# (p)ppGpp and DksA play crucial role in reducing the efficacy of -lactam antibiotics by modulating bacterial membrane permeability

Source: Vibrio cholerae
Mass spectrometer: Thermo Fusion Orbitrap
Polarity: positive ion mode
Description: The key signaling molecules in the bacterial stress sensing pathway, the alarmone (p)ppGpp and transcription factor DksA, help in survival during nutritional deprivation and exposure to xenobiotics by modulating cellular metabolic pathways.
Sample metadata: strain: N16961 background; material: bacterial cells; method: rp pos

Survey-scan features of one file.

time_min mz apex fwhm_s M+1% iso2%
10.06 267.0327 1.4e4 80 - -
10.06 710.4725 1.3e4 28 - -
10.06 801.4368 1.3e4 44 - -
10.06 304.2301 1.3e4 30 - -
10.06 512.5037 1.3e4 18 - -
10.06 773.5206 1.2e4 76 - -
10.06 737.9853 1.1e4 23 - -
10.09 603.5347 3.9e4 76 - -
10.09 446.2276 3.1e4 5 - -
10.09 508.3401 2.9e4 9 - -
10.09 595.9201 2.4e4 14 - -
10.09 271.1675 2.3e4 11 - -
10.09 576.3844 2.1e4 9 - -
10.09 495.3082 1.7e4 9 - -
10.09 201.1274 1.7e4 9 - -
10.09 790.4310 1.5e4 51 - -
10.09 571.4291 1.3e4 12 - -
10.09 709.9820 1.3e4 11 - -
10.09 774.4590 1.2e4 28 - -
10.12 332.2792 3.8e4 9 - -
10.12 566.4416 3.3e4 9 - -
10.12 513.3188 3.0e4 9 - -
10.12 775.5483 2.9e4 49 55 -
10.12 251.2006 2.4e4 7 - -
10.12 279.2319 2.0e4 12 - -
10.12 259.2056 1.7e4 19 - -
10.12 273.1852 1.3e4 35 - -
10.12 144.1383 8.8e3 28 - -
10.12 372.3190 8.6e3 21 - -
10.15 242.2478 4.3e4 9 - -
10.15 573.9068 2.5e4 14 77 -
10.15 624.6292 2.4e4 51 - -
10.15 298.3469 2.1e4 11 - -
10.15 734.5330 1.5e4 34 - -
10.15 737.0052 1.4e4 39 100 -
10.15 191.9721 1.1e4 19 - -
10.18 320.2923 4.1e4 9 - -
10.18 391.7541 3.4e4 44 - -
10.18 259.1904 3.0e4 11 - -
10.18 797.5303 2.7e4 78 57 -
10.18 275.2007 2.6e4 55 - -
10.18 109.0761 9.9e3 23 - -
10.21 337.1356 3.8e4 5 - -
10.21 551.8937 3.5e4 11 71 -
10.21 214.2165 1.8e4 11 - -
10.21 540.5351 1.6e4 62 - -
10.21 549.4162 1.3e4 11 - -
10.21 510.3763 9.6e3 11 - -
10.23 207.1744 4.4e4 23 - -
10.23 529.8806 3.3e4 12 46 -
10.23 352.2483 3.1e4 7 - -
10.23 366.2276 2.6e4 7 - -
10.23 532.3585 1.4e4 11 - -
10.23 579.5252 1.3e4 83 - -
10.23 375.2167 1.2e4 7 - -
10.23 366.3731 9.9e3 9 - -
10.26 537.5353 3.1e4 39 - -
10.26 307.2269 3.0e4 9 - -
10.26 475.2973 2.1e4 12 - -
10.26 303.1956 1.7e4 58 - -
10.26 527.4032 1.5e4 11 - -
10.26 505.3898 1.4e4 11 - -
10.26 256.1600 1.2e4 65 - -
10.26 120.9808 8.1e3 11 - -
10.29 177.1638 2.7e4 9 - -
10.29 507.8675 2.6e4 11 54 -
10.29 417.1393 2.2e4 7 - -
10.29 315.1943 2.0e4 21 - -
10.29 539.2618 1.3e4 9 - -
10.29 882.5703 1.3e4 54 - -
10.32 195.1744 3.5e4 9 - -
10.32 792.5748 2.6e4 71 - -
10.32 289.2163 2.5e4 16 - -
10.32 485.8543 2.1e4 11 - -
10.32 353.3050 1.6e4 7 - -
10.32 317.2113 1.5e4 48 - -
10.32 438.2617 1.4e4 9 - -
10.32 722.5496 1.1e4 19 - -
10.32 325.1774 9.9e3 12 - -
10.32 559.5173 9.5e3 18 - -
10.32 90.0551 8.3e3 9 - -
10.35 427.3782 4.3e4 19 28 -
10.35 375.2870 4.1e4 9 - -
10.35 357.2613 2.7e4 7 - -
10.35 313.2348 2.6e4 14 - -
10.35 370.3318 1.9e4 7 - -
10.35 261.1852 1.9e4 28 - -
10.35 335.2792 1.7e4 14 - -
10.35 357.7411 1.6e4 23 - -
10.35 444.4049 1.6e4 18 - -
10.35 731.4814 1.5e4 50 113 -
10.35 352.3060 1.4e4 12 - -
10.35 538.5391 1.3e4 30 - -
10.35 480.3085 1.2e4 7 - -
10.35 399.7402 1.1e4 41 - -
10.38 445.3138 3.6e4 9 - -
10.38 401.2875 3.0e4 9 - -
10.38 449.3602 3.0e4 18 - -
10.38 440.3583 2.4e4 11 - -
10.38 723.9977 2.2e4 35 - -
10.38 396.3323 1.8e4 7 - -
10.38 379.3055 1.4e4 12 - -
10.38 738.9926 1.1e4 12 - -
10.38 233.1900 1.1e4 23 - -
10.38 423.3320 1.0e4 12 - -
10.38 384.2669 1.0e4 14 - -
10.41 528.4107 3.9e4 9 - -
10.41 457.2562 3.7e4 5 - -
10.41 484.3845 3.7e4 9 - -
10.41 479.2379 3.5e4 5 - -
10.41 572.4369 3.2e4 11 - -
10.41 621.4186 3.1e4 5 - -
10.41 533.3660 2.7e4 9 - -
10.41 616.4629 2.6e4 9 - -
10.41 489.3400 2.4e4 9 - -
10.41 577.3925 2.3e4 11 - -
10.41 660.4895 2.2e4 7 - -
10.41 463.8413 2.0e4 7 - -
10.41 665.4447 1.7e4 7 - -
10.41 273.2214 1.7e4 14 - -
10.41 247.2269 1.3e4 16 - -
10.41 429.7918 1.3e4 7 - -
10.41 379.7497 1.2e4 55 - -
10.41 625.6321 1.2e4 39 - -
10.41 625.3354 1.1e4 7 - -
10.41 728.4631 1.0e4 19 - -
10.44 395.2405 2.7e4 12 - -
10.44 717.4676 2.2e4 16 78 -
10.44 390.2849 2.0e4 16 - -
10.44 747.5617 2.0e4 60 - -
10.44 277.2165 1.9e4 41 - -
10.44 663.4542 1.8e4 44 - -
10.44 365.7333 1.8e4 37 - -
10.44 716.0085 1.3e4 18 - -
10.44 724.9772 1.0e4 14 80 -
10.44 690.7354 1.0e4 18 - -
10.44 737.9847 8.7e3 18 - -
10.47 563.2655 2.8e4 9 - -
10.47 709.4811 2.7e4 28 122 -
10.47 723.4933 2.0e4 27 - -
10.47 701.4920 1.6e4 27 110 -
10.47 372.3191 8.5e3 11 - -
10.47 273.2425 7.6e3 16 - -
10.50 312.3625 3.6e4 9 - -
10.50 328.3211 2.7e4 9 - -
10.50 355.2844 1.7e4 14 - -
10.53 590.3654 3.5e4 7 71 -
10.53 506.1966 1.9e4 12 - -
10.56 789.6686 4.3e4 7 - -
10.56 395.2769 2.8e4 11 - -
10.56 471.4158 2.5e4 7 - -
10.56 786.4353 2.5e4 9 - -
10.56 520.2519 1.1e4 11 - -
10.56 556.5300 9.7e3 14 - -
10.56 183.1380 7.8e3 11 - -
10.59 286.3104 3.9e4 7 - -
10.59 447.3468 3.9e4 16 - -
10.59 431.1549 3.0e4 11 - -
10.59 469.3288 2.8e4 16 - -
10.59 415.1825 2.6e4 11 - -
10.59 604.5380 1.6e4 78 - -
10.59 337.2351 1.3e4 11 - -
10.59 713.4445 1.1e4 7 - -
10.62 341.1999 4.3e4 7 - -
10.62 553.3896 4.1e4 11 - -
10.62 319.2242 3.8e4 11 - -
10.62 589.4805 3.3e4 30 41 -
10.62 292.2847 2.3e4 87 - -
10.62 413.2665 2.1e4 36 - -
10.62 330.2099 1.7e4 7 - -
10.62 353.2662 1.2e4 9 - -
10.62 442.3010 1.2e4 11 - -
10.62 414.4303 1.1e4 14 - -
10.62 269.1901 1.0e4 21 - -
10.62 633.5064 9.2e3 9 - -
10.62 392.2877 8.8e3 20 - -
10.62 181.1587 8.3e3 16 - -
10.62 144.1383 8.2e3 20 - -
10.65 580.4449 2.5e4 9 - -
10.65 506.8663 1.9e4 9 - -
10.65 393.2974 1.6e4 45 - -
10.65 651.5668 1.5e4 16 - -
10.65 695.3543 1.3e4 11 - -
10.65 685.7118 1.3e4 25 - -
10.65 558.4626 1.1e4 7 - -
10.65 285.2213 1.0e4 12 - -
10.68 253.2164 3.0e4 9 - -
10.68 369.2314 2.9e4 7 - -
10.68 434.2668 2.3e4 12 - -
10.68 409.2351 2.2e4 7 - -
10.68 205.1951 9.6e3 11 - -
10.71 329.1724 4.2e4 7 - -
10.71 698.4991 3.4e4 20 55 -
10.71 703.4540 1.6e4 14 51 -
10.71 686.4745 1.2e4 12 - -
10.74 312.3261 3.5e4 11 - -
10.74 584.5252 3.5e4 30 - -
10.74 228.1958 2.8e4 11 - -
10.74 523.4722 1.8e4 55 - -
10.74 758.5690 1.4e4 50 - -
10.74 791.4808 1.0e4 20 - -
10.74 372.3191 1.0e4 9 - -
10.74 801.4356 7.1e3 7 - -
10.77 129.0303 4.4e4 162 - -
10.77 275.2008 3.6e4 9 - -
10.77 323.2193 3.4e4 9 - -
10.77 750.5368 3.2e4 83 - -
10.77 551.5048 2.2e4 23 - -
10.77 373.7249 1.4e4 11 - -
10.77 223.2057 1.2e4 43 - -
10.77 256.2353 1.2e4 7 - -
10.80 466.2929 3.3e4 9 - -
10.80 373.7629 2.2e4 23 52 -
10.80 673.4807 1.9e4 23 47 -
10.80 391.2244 1.8e4 20 - -
10.80 695.4634 1.6e4 18 - -
10.80 785.4634 1.6e4 18 - -
10.80 401.3414 1.5e4 7 - -
10.80 237.2214 1.3e4 16 - -
10.80 567.4985 1.1e4 21 - -
10.80 301.2165 1.1e4 9 - -
10.80 467.1022 9.6e3 41 - -
10.80 737.1765 8.3e3 22 - -
10.83 752.5203 4.0e4 23 44 -
10.83 507.2707 2.2e4 11 - -
10.83 722.1668 1.7e4 20 - -
10.83 678.5079 1.4e4 16 - -
10.83 776.5522 1.3e4 16 - -
10.83 793.5781 1.3e4 57 - -
10.83 738.9919 1.2e4 14 - -
10.83 740.5359 1.2e4 18 - -
10.83 589.5195 1.1e4 25 - -
10.83 120.9805 1.0e4 34 - -
10.83 135.1169 9.2e3 30 - -
10.86 200.2009 3.2e4 7 - -
10.86 485.2889 3.1e4 12 - -
10.86 342.7262 2.4e4 14 55 -
10.86 316.2848 1.8e4 7 - -
10.86 265.2526 1.5e4 11 - -
10.86 735.1912 1.3e4 25 - -
10.86 358.7012 1.2e4 9 - -
10.86 403.1277 1.2e4 41 - -
10.86 552.5079 9.3e3 20 - -
10.86 751.8523 9.2e3 14 - -
10.86 628.5510 9.1e3 12 - -
10.86 328.3212 7.7e3 14 - -
10.89 414.3215 3.7e4 7 - -
10.89 438.7867 3.4e4 5 - -
10.89 328.2847 3.3e4 9 - -
10.89 460.7997 3.1e4 9 - -
10.89 384.7463 3.0e4 18 47 -
10.89 441.3211 2.7e4 7 - -
10.89 482.8127 2.7e4 7 - -
10.89 282.2792 2.5e4 11 - -
10.89 429.1985 1.9e4 11 - -
10.89 736.5077 1.4e4 23 110 -
10.89 563.5033 1.3e4 71 - -
10.89 585.5288 1.3e4 25 - -
10.89 514.6511 1.2e4 7 - -
10.89 680.4862 1.1e4 11 - -
10.92 573.3999 3.4e4 7 - -
10.92 529.3736 3.2e4 7 - -
10.92 617.4261 3.1e4 7 - -
10.92 661.4526 2.7e4 7 - -
10.92 369.7498 2.5e4 21 - -
10.92 485.3474 2.4e4 7 - -
10.92 445.1706 2.0e4 9 - -
10.92 344.2253 1.7e4 9 - -
10.92 443.2980 1.5e4 7 - -
10.92 327.2520 1.4e4 11 - -
10.92 376.7575 1.4e4 12 - -
10.92 245.0508 1.3e4 112 - -
10.92 721.8325 1.2e4 18 - -
10.92 425.3617 1.0e4 21 - -
10.92 155.1067 8.6e3 43 - -
10.92 107.0704 8.3e3 43 - -
10.92 267.2320 8.3e3 9 - -
10.95 560.4707 2.0e4 22 - -
10.95 396.4200 1.0e4 11 - -
10.95 415.1827 9.6e3 9 - -
10.95 109.0761 8.1e3 25 - -
10.98 376.1740 3.9e4 9 - -
10.98 186.0042 2.8e4 13 - -
10.98 351.2506 2.0e4 13 - -
10.98 168.9801 1.8e4 106 - -
10.98 385.7246 1.5e4 25 - -
10.98 283.2030 1.3e4 11 - -
10.98 316.3092 1.2e4 23 - -
10.98 596.5886 1.1e4 18 - -
10.98 726.5048 1.1e4 45 - -
10.98 582.5087 9.5e3 16 - -
11.01 380.3371 3.9e4 5 - -
11.01 450.3190 3.5e4 5 - -
11.01 733.5470 2.3e4 30 - -
11.01 706.5274 1.9e4 48 - -
11.01 737.5009 1.7e4 13 - -
11.01 722.9891 1.7e4 18 - -
11.01 257.1901 1.6e4 62 - -
11.01 676.4812 1.6e4 11 - -
11.01 399.7814 1.4e4 11 - -
11.01 421.7945 1.4e4 11 - -
11.01 372.2933 1.3e4 18 - -
11.01 588.5014 1.3e4 27 - -
11.01 370.2511 1.2e4 22 - -
11.01 587.4653 1.1e4 14 - -
11.01 734.4714 1.1e4 27 - -
11.01 169.1223 8.7e3 59 - -
11.01 205.1951 8.5e3 27 - -
11.04 693.4773 4.4e4 7 57 -
11.04 583.4419 3.7e4 7 34 -
11.04 627.4673 3.3e4 7 26 -
11.04 339.2896 2.0e4 13 - -
11.04 606.3760 1.6e4 7 - -
11.04 776.5741 1.5e4 13 - -
11.04 781.5270 1.5e4 11 - -
11.04 671.4939 1.5e4 11 - -
11.04 553.3690 1.0e4 23 - -
11.07 271.2058 1.1e4 23 - -
11.07 237.2214 7.5e3 36 - -
11.10 352.3210 3.5e4 7 - -
11.10 326.3419 8.7e3 11 - -
11.10 724.9759 8.6e3 11 - -
11.10 372.2188 8.5e3 20 - -
11.13 790.4308 1.5e4 25 - -
11.13 120.9805 8.1e3 7 - -
11.13 744.4260 7.2e3 20 - -
11.13 191.9721 6.3e3 29 - -
11.16 336.3111 4.4e4 9 - -
11.16 680.4883 3.0e4 7 - -
11.16 528.4993 2.3e4 7 - -
11.16 425.3674 2.2e4 14 - -
11.16 357.7455 2.0e4 28 - -
11.16 531.4987 1.0e4 29 - -
11.16 691.2917 9.0e3 14 - -
11.16 625.6322 5.1e3 9 - -
11.19 247.2058 2.6e4 7 - -
11.19 522.3557 2.0e4 11 - -
11.19 690.7211 1.4e4 11 - -
11.19 315.2321 7.9e3 7 - -
11.19 97.1013 7.8e3 11 - -
11.19 592.5666 7.4e3 9 - -
11.19 225.1962 6.9e3 16 - -
11.19 703.4941 6.8e3 11 - -
11.19 136.9542 6.7e3 30 - -
11.22 690.7322 2.8e4 18 37 -
11.22 676.4926 1.6e4 21 47 -
11.22 366.7272 1.5e4 29 - -
11.22 472.8351 1.1e4 25 - -
11.22 658.4404 1.0e4 20 - -
11.22 337.7073 8.7e3 12 - -
11.22 181.1587 6.9e3 20 - -
11.25 339.2506 3.5e4 9 - -
11.25 283.2032 2.0e4 7 - -
11.25 763.5944 1.0e4 23 - -
11.28 507.2698 2.8e4 9 - -
11.28 357.7405 2.3e4 25 47 -
11.28 690.2774 2.0e4 27 50 -
11.28 172.7505 1.5e4 18 - -
11.28 363.1964 1.1e4 16 - -
11.28 374.2187 9.2e3 21 - -
11.28 371.7195 9.0e3 14 - -
11.28 464.8464 7.6e3 14 - -
11.31 312.3262 2.5e4 9 - -
11.31 545.3657 1.9e4 9 - -
11.31 751.5183 1.8e4 9 44 -
11.31 452.5195 1.2e4 16 - -
11.31 508.5816 9.9e3 18 - -
11.31 729.4682 8.9e3 12 - -
11.31 144.1384 8.2e3 19 - -
11.31 716.0071 8.2e3 16 - -
11.31 172.7531 7.9e3 12 - -
11.31 758.4802 7.4e3 28 - -
11.33 685.7101 4.4e4 12 - -
11.33 695.3549 4.3e4 12 - -
11.33 597.4578 3.9e4 11 33 -
11.33 457.3136 3.3e4 7 - -
11.33 452.3584 3.2e4 7 - -
11.33 663.4657 3.1e4 7 43 -
11.33 540.4103 2.8e4 9 - -
11.33 496.3848 2.7e4 5 - -
11.33 355.2818 2.7e4 11 - -
11.33 501.3395 2.4e4 7 - -
11.33 641.4826 2.2e4 11 - -
11.33 696.3683 1.8e4 12 - -
11.33 686.7027 1.7e4 12 - -
11.33 350.3266 1.7e4 9 - -
11.33 685.5092 1.3e4 7 - -
11.33 403.7378 1.2e4 16 - -
11.33 333.3000 1.1e4 38 - -
11.33 160.2438 6.0e3 9 - -
11.36 702.5351 3.7e4 11 35 -
11.36 387.3471 3.3e4 9 - -
11.36 413.2876 3.3e4 5 - -
11.36 408.3320 2.9e4 9 - -
11.36 404.3737 2.9e4 9 - -
11.36 291.1956 2.7e4 14 - -
11.36 707.4901 2.2e4 9 45 -
11.36 179.0703 1.9e4 12 - -
11.36 774.4569 1.2e4 23 - -
11.36 299.2007 1.2e4 11 - -
